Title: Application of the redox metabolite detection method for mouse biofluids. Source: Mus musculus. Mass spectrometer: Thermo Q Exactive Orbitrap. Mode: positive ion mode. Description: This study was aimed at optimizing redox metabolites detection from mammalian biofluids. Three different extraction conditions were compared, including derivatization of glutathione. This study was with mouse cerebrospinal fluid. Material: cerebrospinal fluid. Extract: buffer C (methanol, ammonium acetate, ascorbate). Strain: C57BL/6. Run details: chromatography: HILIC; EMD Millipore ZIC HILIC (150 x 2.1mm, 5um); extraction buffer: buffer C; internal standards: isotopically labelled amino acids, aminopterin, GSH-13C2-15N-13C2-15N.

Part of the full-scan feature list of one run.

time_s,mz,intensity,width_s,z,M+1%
1110,137.071,2.1e4,38,-,-
1110,256.933,1.8e4,62,-,-
1110,293.174,1.6e4,12,-,-
1110,407.268,1.6e4,20,-,-
1110,557.246,1.5e4,27,-,-
1111,182.024,2.0e4,255,-,-
1111,231.159,1.7e4,78,-,-
1113,422.864,5.0e4,65,-,-
1113,334.872,3.0e4,104,-,-
1113,359.922,2.3e4,75,-,-
1113,131.162,1.7e4,21,-,-
1113,266.914,1.7e4,14,-,-
1113,154.050,1.5e4,12,-,-
1114,139.018,7.9e4,26,-,-
1114,173.117,2.4e4,140,-,-
1114,156.150,1.9e4,33,-,-
1114,166.097,1.7e4,17,-,-
1114,107.085,1.6e4,14,-,-
1116,305.251,1.8e4,56,-,-
1116,125.037,1.7e4,15,-,-
1116,116.016,1.7e4,53,-,-
1116,173.081,1.6e4,30,-,-
1116,182.009,1.6e4,42,-,-
1117,137.096,2.5e4,26,-,-
1117,247.226,2.3e4,39,-,-
1119,252.159,1.9e4,69,-,-
1119,166.046,1.8e4,30,-,-
1119,620.435,1.8e4,8,-,-
1119,174.112,1.7e4,50,-,-
1119,144.102,1.7e4,33,-,-
1119,180.102,1.5e4,32,-,-
1119,260.149,1.5e4,8,-,-
1120,167.143,1.6e4,45,-,-
1122,298.922,2.9e4,51,-,-
1122,494.848,1.8e4,9,-,-
1122,191.128,1.8e4,160,-,-
1122,178.956,1.7e4,38,-,-
1122,155.070,1.7e4,20,-,-
1122,276.940,1.7e4,23,-,-
1123,297.925,2.7e4,100,-,-
1123,215.973,2.5e4,133,-,-
1123,185.184,2.1e4,92,-,-
1123,277.179,1.9e4,18,-,-
1123,235.154,1.5e4,15,-,-
1125,98.984,4.1e4,42,-,-
1125,322.294,2.1e4,15,-,-
1125,211.200,2.0e4,30,-,-
1125,222.946,1.9e4,50,-,-
1125,535.264,1.8e4,11,-,-
1125,326.146,1.8e4,20,-,-
1125,266.914,1.7e4,20,-,-
1125,240.096,1.6e4,29,-,-
1125,250.086,1.4e4,17,-,-
1127,159.065,2.8e4,33,-,-
1127,125.107,2.6e4,86,-,-
1127,557.245,2.4e4,21,-,-
1127,338.894,2.3e4,91,-,-
1127,141.066,2.3e4,91,-,-
1127,145.170,2.1e4,21,-,-
1127,760.217,1.8e4,48,-,-
1127,114.055,1.5e4,18,-,-
1127,188.941,1.4e4,12,-,-
1128,119.040,6.4e4,118,-,-
1128,231.097,2.3e4,9,-,-
1128,87.044,2.2e4,276,-,-
1128,440.874,1.9e4,56,-,-
1128,240.142,1.9e4,35,-,-
1128,221.003,1.8e4,18,-,-
1128,227.200,1.8e4,89,-,-
1128,220.199,1.7e4,9,-,-
1128,532.383,1.5e4,17,-,-
1130,180.003,2.7e4,24,-,-
1130,314.146,1.7e4,36,-,-
1130,131.107,1.7e4,20,-,-
1130,198.962,1.7e4,11,-,-
1130,403.305,1.6e4,20,-,-
1131,143.154,2.3e4,44,-,-
1131,200.951,2.0e4,57,-,-
1131,460.822,1.5e4,12,-,-
1133,462.857,2.4e4,21,-,-
1133,528.829,1.8e4,18,-,-
1133,234.134,1.7e4,44,-,-
1133,344.887,1.7e4,20,-,-
1133,154.050,1.6e4,12,-,-
1134,202.069,7.0e4,14,-,-
1134,284.196,5.9e4,81,-,-
1134,158.165,3.8e4,59,-,-
1134,138.055,3.6e4,60,-,-
1134,249.108,3.3e4,15,-,-
1134,195.983,2.9e4,109,-,-
1134,145.019,2.5e4,145,-,-
1134,340.267,2.2e4,48,-,-
1134,405.299,2.0e4,30,-,-
1134,160.181,2.0e4,11,-,-
1134,129.102,1.7e4,35,-,-
1134,150.128,1.6e4,17,-,-
1134,113.071,1.4e4,11,-,-
1134,153.066,1.4e4,15,-,-
1136,466.828,2.0e4,15,-,-
1136,124.097,1.9e4,9,-,-
1137,340.915,3.6e4,51,-,-
1137,129.091,2.8e4,170,-,-
1137,184.920,2.2e4,27,-,-
1137,193.159,1.9e4,39,-,-
1137,156.150,1.9e4,14,-,-
1137,149.071,1.4e4,12,-,-
1139,400.856,4.6e4,32,-,-
1139,241.154,2.4e4,332,-,-
1139,278.927,2.2e4,27,-,-
1139,360.863,2.2e4,38,-,-
1139,217.180,2.0e4,27,-,-
1139,440.837,1.8e4,18,-,-
1139,146.925,1.6e4,8,-,-
1139,260.912,1.6e4,8,-,-
1140,214.939,2.4e4,47,-,-
1140,112.076,1.5e4,56,-,-
1142,250.050,4.1e4,15,-,-
1142,300.897,3.5e4,51,-,-
1142,202.933,2.7e4,36,-,-
1142,384.879,2.5e4,24,-,-
1142,472.833,2.2e4,9,-,-
1142,227.163,1.9e4,29,-,-
1142,428.843,1.7e4,8,-,-
1143,242.914,8.0e4,17,-,-
1143,226.936,8.0e4,20,-,-
1143,292.908,6.4e4,17,-,-
1143,206.943,5.8e4,81,-,-
1143,284.920,4.7e4,23,-,-
1143,250.891,4.4e4,30,-,-
1143,240.930,4.3e4,15,-,-
1143,322.879,4.1e4,17,-,-
1143,290.884,3.6e4,17,-,-
1143,388.850,3.6e4,17,-,-
1143,366.868,3.6e4,24,-,-
1143,262.912,3.0e4,12,-,-
1143,348.878,2.8e4,11,-,-
1143,164.930,2.5e4,27,-,-
1143,133.101,2.0e4,139,-,-
1143,406.861,1.5e4,6,-,-
1145,454.842,5.6e4,18,-,-
1145,306.902,4.9e4,14,-,-
1145,358.879,3.9e4,20,-,-
1145,316.904,2.5e4,11,-,-
1145,181.159,2.2e4,24,-,-
1145,214.032,2.2e4,15,-,-
1145,320.903,1.9e4,11,-,-
1145,167.143,1.8e4,17,-,-
1145,187.096,1.7e4,14,-,-
1145,203.143,1.7e4,17,-,-
1146,546.793,8.0e4,15,-,-
1146,312.907,4.8e4,68,-,-
1146,346.894,3.5e4,9,-,-
1146,332.900,2.8e4,14,-,-
1146,412.866,2.6e4,11,-,-
1146,494.814,2.0e4,9,-,-
1146,396.847,1.8e4,15,-,-
1148,652.756,7.2e4,12,-,-
1148,484.843,6.4e4,32,-,-
1148,378.876,5.9e4,74,-,-
1148,586.784,5.7e4,17,-,-
1148,352.899,5.0e4,41,-,-
1148,444.850,4.8e4,14,-,-
1148,398.872,4.5e4,14,-,-
1148,464.843,3.9e4,12,-,-
1148,692.747,3.5e4,12,-,-
1148,480.821,3.3e4,14,-,-
1148,798.711,3.2e4,9,-,-
1148,794.753,2.9e4,12,-,-
1148,570.808,2.9e4,14,-,-
1148,686.199,2.5e4,24,-,-
1148,178.123,2.4e4,41,-,-
1148,356.855,2.4e4,15,-,-
1148,235.154,1.9e4,14,-,-
1148,221.138,1.8e4,12,-,-
1149,539.163,2.2e4,109,-,-
1149,624.791,2.0e4,11,-,-
1149,91.054,1.9e4,77,-,-
1149,165.091,1.7e4,66,-,-
1151,98.984,4.1e4,29,-,-
1151,752.762,2.6e4,20,-,-
1151,478.837,2.6e4,14,-,-
1151,869.714,2.5e4,12,-,-
1151,288.195,2.4e4,26,-,-
1151,508.827,2.1e4,15,-,-
1151,676.771,2.0e4,15,-,-
1152,584.798,7.1e4,15,-,-
1152,418.871,6.7e4,20,-,-
1152,498.830,5.6e4,33,-,-
1152,679.770,4.3e4,42,-,-
1152,604.794,4.1e4,35,-,-
1152,590.806,4.1e4,66,-,-
1152,524.835,4.1e4,26,-,-
1152,549.802,3.2e4,20,-,-
1152,774.743,3.2e4,11,-,-
1152,696.769,2.7e4,11,-,-
1152,743.745,2.6e4,9,-,-
1152,496.819,2.6e4,11,-,-
1152,550.813,2.3e4,20,-,-
1152,656.777,2.2e4,24,-,-
1152,166.107,2.1e4,27,-,-
1152,125.037,1.7e4,39,-,-
1154,531.815,7.4e4,15,-,-
1154,637.777,4.3e4,8,-,-
1154,690.761,4.1e4,24,-,-
1154,668.779,2.5e4,11,-,-
1154,838.716,2.4e4,6,-,-
1154,87.044,1.9e4,8,-,-
1154,137.025,1.9e4,33,-,-
1155,657.776,3.0e4,12,-,-
1155,154.086,2.6e4,60,-,-
1155,187.133,2.5e4,241,-,-
1155,467.343,2.4e4,9,-,-
1155,141.066,2.4e4,14,-,-
1155,836.743,2.0e4,14,-,-
1155,923.683,1.9e4,11,-,-
1157,551.812,6.9e4,20,-,-
1157,806.728,4.6e4,50,-,-
1157,150.091,2.0e4,20,-,-
1158,817.718,4.4e4,45,-,-
1158,626.788,4.3e4,24,-,-
1158,760.217,2.2e4,14,-,-
1158,118.068,1.9e4,6,-,-
1160,912.693,4.6e4,51,-,-
1160,868.728,3.3e4,44,-,-
1160,183.138,2.9e4,53,-,-
1160,557.245,2.5e4,17,-,-
1160,646.310,2.3e4,11,-,-
1160,827.738,2.2e4,27,-,-
1160,823.294,2.0e4,20,-,-
1161,699.794,3.7e4,20,-,-
1161,694.846,3.2e4,24,-,-
1161,783.775,2.4e4,12,-,-
1161,326.146,2.1e4,14,-,-
1163,668.293,2.8e4,15,-,-
1163,172.097,2.7e4,163,-,-
1163,644.339,2.7e4,9,-,-
1163,937.773,2.7e4,8,-,-
1163,251.070,2.3e4,75,-,-
1163,710.284,2.2e4,14,-,-
1164,815.747,8.4e4,50,-,-
1164,178.035,3.6e4,267,-,-
1164,739.812,2.3e4,12,-,-
1164,137.096,2.2e4,27,-,-
1166,509.849,4.7e4,26,-,-
1166,274.924,3.1e4,17,-,-
1166,122.096,3.1e4,89,-,-
1166,941.718,3.1e4,36,-,-
1166,638.796,3.0e4,24,-,-
1166,123.080,2.9e4,33,-,-
1166,138.091,2.7e4,195,-,-
1166,615.311,2.6e4,14,-,-
1166,867.256,2.5e4,15,-,-
1166,221.074,2.1e4,14,-,-
1166,223.096,2.1e4,18,-,-
1166,261.120,2.0e4,23,-,-
1167,910.722,7.4e4,47,-,-
1167,811.802,7.2e4,44,-,-
1167,954.683,6.5e4,53,-,-
1167,464.856,4.1e4,50,-,-
1167,542.821,3.6e4,26,-,-
1167,803.284,3.3e4,41,-,-
1167,857.736,2.9e4,12,-,-
1167,136.076,2.4e4,84,-,-
1167,959.754,2.2e4,14,-,-
1169,128.945,6.5e4,9,-,-
1169,800.810,6.4e4,53,-,-
1169,884.791,5.9e4,12,-,-
1169,677.311,5.2e4,33,-,-
1169,761.293,4.3e4,11,-,-
1169,719.302,3.7e4,42,-,-
1169,487.867,3.6e4,24,-,-
1169,792.293,3.4e4,32,-,-
1169,759.219,3.3e4,14,-,-
1169,159.065,2.2e4,17,-,-
1169,187.133,2.2e4,17,-,-
1169,253.931,2.2e4,11,-,-
1170,685.828,8.5e4,39,-,-
1170,853.792,5.4e4,38,-,-
1170,403.885,4.4e4,44,-,-
1170,750.301,2.9e4,41,-,-
1170,887.266,2.6e4,20,-,-
1172,425.286,5.2e4,48,-,-
1172,98.984,4.1e4,59,-,-
1172,772.284,3.6e4,38,-,-
1172,901.700,3.4e4,47,-,-
1172,526.830,3.4e4,59,-,-
1172,360.877,3.4e4,14,-,-
1172,441.297,3.0e4,12,-,-
1172,712.256,2.9e4,30,-,-
1172,635.319,2.7e4,21,-,-
1172,188.129,2.6e4,26,-,-
1173,128.993,8.1e4,35,-,-
1173,488.838,7.6e4,50,-,-
1173,128.915,6.9e4,29,-,-
1173,169.949,6.1e4,33,-,-
1173,859.709,4.6e4,50,-,-
1173,637.796,3.8e4,36,-,-
1173,215.125,2.8e4,24,-,-
1175,866.722,6.9e4,21,-,-
1175,128.963,6.6e4,29,-,-
1175,877.747,6.4e4,29,-,-
1175,753.745,5.0e4,38,-,-
1175,542.320,4.9e4,30,-,-
1175,128.942,4.2e4,18,-,-
1175,647.781,3.4e4,53,-,-
1175,73.196,1.8e4,11,-,-
1176,477.845,7.1e4,50,-,-
1176,769.810,7.0e4,48,-,-
1176,413.859,6.7e4,30,-,-
1176,795.737,5.8e4,32,-,-
1176,822.741,5.7e4,51,-,-
1176,950.737,5.3e4,42,-,-
1176,572.820,5.2e4,39,-,-
1176,674.836,5.0e4,57,-,-
1176,731.757,4.9e4,53,-,-
1176,466.856,4.8e4,36,-,-
1176,606.293,4.2e4,35,-,-
1176,109.101,4.2e4,36,-,-
1176,730.293,3.4e4,35,-,-
1176,102.091,3.4e4,53,-,-
1176,765.739,3.1e4,44,-,-
1176,239.148,2.0e4,8,-,-
1178,897.757,7.7e4,41,-,-
1178,497.855,7.0e4,29,-,-
1178,447.346,6.1e4,56,-,-
1178,689.773,6.1e4,26,-,-
1178,358.917,5.6e4,30,-,-
1178,784.742,5.6e4,53,-,-
1178,834.284,4.6e4,21,-,-
1178,528.854,4.5e4,30,-,-
1178,805.756,3.5e4,30,-,-
1178,657.302,3.2e4,23,-,-
1178,379.237,2.7e4,20,-,-
1178,73.196,2.2e4,15,-,-
1179,316.188,7.8e4,45,-,-
1179,519.822,5.5e4,14,-,-
1179,572.804,5.5e4,30,-,-
1179,274.897,4.7e4,30,-,-
1179,655.831,4.6e4,23,-,-
1179,666.321,3.6e4,15,-,-
1179,166.975,3.4e4,48,-,-
1179,115.075,3.2e4,101,-,-
1179,679.272,3.2e4,17,-,-
1179,845.274,3.1e4,23,-,-
1181,393.863,5.0e4,32,-,-
1181,710.284,2.5e4,15,-,-
1181,137.096,2.4e4,44,-,-
1182,888.740,5.6e4,48,-,-
1182,895.783,5.5e4,26,-,-
1182,425.867,5.5e4,35,-,-
1182,739.312,4.1e4,21,2,58
1182,593.805,4.1e4,42,-,-
1182,273.167,3.5e4,51,-,-
1182,761.292,3.4e4,17,2,112
1182,697.320,3.2e4,29,-,-
1182,814.275,3.1e4,41,-,-
1182,292.920,2.5e4,17,-,-
1182,937.773,2.4e4,18,-,-
1182,867.257,2.3e4,8,-,-
1182,441.296,2.2e4,8,-,-
1182,125.107,1.9e4,11,-,-
1184,625.800,8.5e4,23,-,-
1184,213.146,8.1e4,35,-,-
1184,917.766,7.8e4,41,-,-
1184,342.885,7.7e4,38,-,-
1184,643.837,7.2e4,48,-,-
1184,601.846,7.0e4,41,-,-
1184,382.878,4.7e4,30,-,-
1184,899.728,4.5e4,44,-,-
1184,783.775,3.9e4,17,-,-
1184,659.275,3.8e4,23,2,127
1184,610.864,3.7e4,26,-,-
1184,741.283,2.8e4,20,-,-
1184,721.776,2.7e4,17,-,-
1184,923.683,2.7e4,27,-,-
1184,186.956,2.4e4,15,-,-
1184,358.880,2.2e4,12,-,-
1185,700.765,6.4e4,51,-,-
1185,908.746,6.3e4,44,-,-
1185,846.746,5.9e4,36,-,-
1185,448.849,5.4e4,38,-,-
1185,170.950,5.4e4,38,-,-
1185,939.747,5.3e4,44,-,-
1185,890.708,4.7e4,45,-,-
1185,708.310,4.5e4,23,-,-
1185,919.737,4.4e4,50,-,-
1185,921.710,3.6e4,24,-,-
1185,781.302,3.2e4,27,-,-
1185,164.136,2.8e4,30,-,-
1185,652.757,2.1e4,11,-,-
1187,128.965,4.4e4,24,-,-
1187,128.938,3.4e4,33,-,-
1187,229.143,1.9e4,12,-,-
1188,593.329,3.3e4,47,-,-
1188,557.245,2.4e4,41,-,-
1188,121.086,2.3e4,14,-,-
1188,758.818,2.2e4,14,-,-
1188,251.070,2.1e4,17,-,-
1190,252.122,2.8e4,86,-,-
1190,316.905,2.5e4,18,-,-
